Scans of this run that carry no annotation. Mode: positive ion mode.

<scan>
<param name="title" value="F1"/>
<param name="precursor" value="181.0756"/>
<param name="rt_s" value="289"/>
<peak_mz>97.9606 106.0149 124.0500 125.0863 131.9706</peak_mz>
<rel>10 10 100 14 15</rel>
</scan>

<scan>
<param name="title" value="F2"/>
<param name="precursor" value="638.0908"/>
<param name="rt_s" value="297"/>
<peak_mz>116.0608 132.0618 160.0553 162.0621 293.0962 294.1015 341.1263 342.0121 347.0203 349.0081</peak_mz>
<rel>3 20 11 3 100 13 3 2 13 4</rel>
</scan>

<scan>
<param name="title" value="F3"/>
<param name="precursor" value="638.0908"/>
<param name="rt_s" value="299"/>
<peak_mz>104.0632 116.0946 132.0653 160.0619 293.0960 294.0993 295.1097 347.0173 358.1531 635.9705</peak_mz>
<rel>2 3 17 6 100 8 2 12 2 3</rel>
</scan>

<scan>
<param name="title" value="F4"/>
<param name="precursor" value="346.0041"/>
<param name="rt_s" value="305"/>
<peak_mz>97.0690 99.0807 111.0840 112.0976 116.9481 145.9880 258.0331 259.0744 302.0174 346.0047</peak_mz>
<rel>16 17 18 74 11 12 37 18 100 21</rel>
</scan>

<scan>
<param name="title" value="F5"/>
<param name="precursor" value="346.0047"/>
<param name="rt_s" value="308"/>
<peak_mz>97.0714 99.0899 111.0901 112.0954 145.0112 171.0246 258.0306 259.0285 302.0146 303.0192</peak_mz>
<rel>14 8 8 42 6 5 21 11 100 16</rel>
</scan>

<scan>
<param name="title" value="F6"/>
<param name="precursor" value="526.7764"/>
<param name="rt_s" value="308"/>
<peak_mz>95.0742 110.0735 129.0664 293.0832 346.0115 381.2169 478.2475 494.7461 500.7666 517.2848</peak_mz>
<rel>66 96 70 99 100 67 66 99 62 75</rel>
</scan>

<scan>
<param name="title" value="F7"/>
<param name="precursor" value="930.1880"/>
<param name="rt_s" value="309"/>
<peak_mz>293.0829 295.0922 304.0423 348.8633 349.0218 349.1764 638.0825 639.1069 639.2275 640.0981</peak_mz>
<rel>100 21 33 20 44 21 21 55 30 27</rel>
</scan>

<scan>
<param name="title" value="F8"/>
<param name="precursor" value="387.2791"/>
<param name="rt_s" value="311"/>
<peak_mz>97.0605 98.0620 109.0569 124.0336 160.1250 250.1476 311.0417 323.9966 346.0372 366.9733</peak_mz>
<rel>44 22 100 27 30 30 23 25 31 25</rel>
</scan>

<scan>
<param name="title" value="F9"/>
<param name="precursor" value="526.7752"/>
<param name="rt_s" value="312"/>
<peak_mz>99.0602 110.0790 122.0695 124.0836 296.1302 346.0059 354.1546 374.1985 377.1700 486.2667</peak_mz>
<rel>49 55 71 94 49 100 47 44 51 44</rel>
</scan>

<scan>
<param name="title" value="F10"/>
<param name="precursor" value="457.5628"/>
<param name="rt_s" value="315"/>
<peak_mz>102.0592 111.0846 131.0536 269.1254 276.1732 326.1821 354.1558 368.3858 389.2468 400.2316</peak_mz>
<rel>81 71 56 90 60 57 54 49 100 66</rel>
</scan>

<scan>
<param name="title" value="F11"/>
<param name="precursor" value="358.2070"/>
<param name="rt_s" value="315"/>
<peak_mz>112.0839 127.0832 254.1918 267.0565 270.1696 282.9696 339.2491 349.1850 350.2049 353.1926</peak_mz>
<rel>76 82 75 60 47 69 49 100 73 71</rel>
</scan>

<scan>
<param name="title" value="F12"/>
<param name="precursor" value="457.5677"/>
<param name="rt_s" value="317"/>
<peak_mz>110.0469 112.0876 187.1359 259.1393 359.0352 362.7019 388.0012 389.2462 390.2580 422.2027</peak_mz>
<rel>29 34 35 31 38 33 32 69 100 52</rel>
</scan>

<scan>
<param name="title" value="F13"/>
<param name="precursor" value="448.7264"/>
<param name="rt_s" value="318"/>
<peak_mz>107.0432 110.0662 123.0898 133.0529 294.1546 296.1286 300.9815 341.9985 346.0148 409.2196</peak_mz>
<rel>24 100 27 23 31 49 25 32 33 73</rel>
</scan>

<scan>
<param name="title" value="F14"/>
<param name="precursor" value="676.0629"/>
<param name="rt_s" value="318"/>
<peak_mz>129.0957 293.0950 331.0503 342.0021 416.1725 464.7101 465.2133 507.2727 507.7579 512.7243</peak_mz>
<rel>47 100 39 39 41 54 40 79 63 37</rel>
</scan>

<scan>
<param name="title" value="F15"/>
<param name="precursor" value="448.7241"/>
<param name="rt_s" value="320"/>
<peak_mz>110.0826 296.1317 303.1589 322.1768 353.0361 364.1807 381.2181 408.2352 409.2294 426.2307</peak_mz>
<rel>66 100 51 42 39 40 31 33 70 34</rel>
</scan>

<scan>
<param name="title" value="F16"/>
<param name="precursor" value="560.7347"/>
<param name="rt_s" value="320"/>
<peak_mz>120.0736 277.1094 325.1081 343.1204 346.0053 361.1323 364.1349 397.2129 474.7400 542.7230</peak_mz>
<rel>100 47 71 62 69 46 47 61 45 46</rel>
</scan>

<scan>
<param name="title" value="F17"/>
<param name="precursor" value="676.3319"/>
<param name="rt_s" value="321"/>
<peak_mz>119.0801 293.0980 332.0530 408.2033 456.6974 464.7182 507.7430 521.2646 521.7742 554.2622</peak_mz>
<rel>50 100 39 37 42 39 64 45 41 40</rel>
</scan>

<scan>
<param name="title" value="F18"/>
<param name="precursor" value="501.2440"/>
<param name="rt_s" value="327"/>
<peak_mz>100.0454 102.0491 104.0480 129.0828 330.2246 336.6638 357.1938 371.7790 389.2339 400.2333</peak_mz>
<rel>39 95 100 25 30 37 26 29 57 25</rel>
</scan>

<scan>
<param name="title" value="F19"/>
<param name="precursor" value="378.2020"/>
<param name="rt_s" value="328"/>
<peak_mz>110.0666 116.0726 120.0830 132.0788 324.1511 328.6664 329.1748 333.1872 334.1910 368.2048</peak_mz>
<rel>63 50 30 35 24 82 58 100 58 25</rel>
</scan>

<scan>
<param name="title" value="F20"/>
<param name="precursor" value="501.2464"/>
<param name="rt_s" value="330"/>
<peak_mz>102.0591 104.0510 105.0534 112.0860 261.0925 269.1225 358.1850 389.2518 399.2375 422.2234</peak_mz>
<rel>27 100 16 16 26 25 22 21 17 15</rel>
</scan>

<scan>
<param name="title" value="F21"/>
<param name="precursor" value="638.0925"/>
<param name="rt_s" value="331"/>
<peak_mz>114.0569 132.0642 293.0980 294.1041 343.8965 346.0004 347.0200 414.8470 601.8560 631.2178</peak_mz>
<rel>2 13 100 15 2 5 2 3 2 2</rel>
</scan>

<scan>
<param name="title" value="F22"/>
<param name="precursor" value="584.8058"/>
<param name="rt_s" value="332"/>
<peak_mz>98.0590 110.0857 132.0661 293.0945 294.1048 403.7153 452.2396 500.7616 501.2658 501.7538</peak_mz>
<rel>7 6 13 45 9 7 9 100 49 15</rel>
</scan>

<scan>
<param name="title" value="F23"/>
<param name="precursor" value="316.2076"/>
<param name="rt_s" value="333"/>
<peak_mz>93.0349 95.0539 98.0167 102.0874 103.0936 115.0408 120.0824 123.1140 280.1523 316.2080</peak_mz>
<rel>3 3 2 100 7 5 2 6 3 74</rel>
</scan>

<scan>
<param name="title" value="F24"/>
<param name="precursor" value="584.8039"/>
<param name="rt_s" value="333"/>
<peak_mz>98.0590 110.0652 293.0903 307.1496 452.2274 452.7253 500.7602 501.2613 501.7660 584.8071</peak_mz>
<rel>8 9 14 9 17 12 100 93 31 10</rel>
</scan>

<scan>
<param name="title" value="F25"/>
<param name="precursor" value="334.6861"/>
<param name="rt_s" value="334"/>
<peak_mz>95.0529 110.0709 273.1257 278.1316 296.1466 297.1260 308.1516 316.1228 325.1689 333.1443</peak_mz>
<rel>13 100 13 24 25 12 15 22 13 30</rel>
</scan>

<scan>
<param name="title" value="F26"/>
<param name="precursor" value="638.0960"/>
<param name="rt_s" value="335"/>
<peak_mz>114.0476 132.0667 160.0631 293.0943 294.0903 295.0867 296.1078 331.0316 346.0062 347.0165</peak_mz>
<rel>6 10 6 100 12 4 3 4 5 8</rel>
</scan>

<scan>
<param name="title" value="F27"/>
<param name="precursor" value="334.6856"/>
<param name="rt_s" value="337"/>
<peak_mz>95.0558 110.0714 124.0162 260.1093 273.1234 274.1266 296.1320 308.1755 315.1301 333.1397</peak_mz>
<rel>34 100 23 21 27 22 85 23 27 61</rel>
</scan>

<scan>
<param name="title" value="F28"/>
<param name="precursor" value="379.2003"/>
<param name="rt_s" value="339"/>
<peak_mz>116.0682 120.0820 122.0747 264.1601 280.1407 316.1598 320.1645 328.6714 333.1909 345.9956</peak_mz>
<rel>100 54 20 24 32 20 19 61 43 19</rel>
</scan>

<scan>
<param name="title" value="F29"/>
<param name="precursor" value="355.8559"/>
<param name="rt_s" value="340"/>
<peak_mz>94.0682 103.0476 105.0701 110.0679 111.0662 120.0815 121.0773 262.1447 267.1461 324.1271</peak_mz>
<rel>13 37 15 86 15 100 18 14 24 13</rel>
</scan>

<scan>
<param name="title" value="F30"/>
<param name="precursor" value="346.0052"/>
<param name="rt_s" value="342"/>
<peak_mz>99.0882 99.9439 111.0855 112.0963 130.9677 258.0226 300.0264 302.0227 303.0194 346.0009</peak_mz>
<rel>17 14 21 84 14 31 14 100 33 15</rel>
</scan>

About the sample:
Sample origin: Homo sapiens
Mass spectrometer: micrOTOF-Q II
Data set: Study on the metabolomics and lipidomics approach of cells infected by SARS-CoV-2 virus
Repository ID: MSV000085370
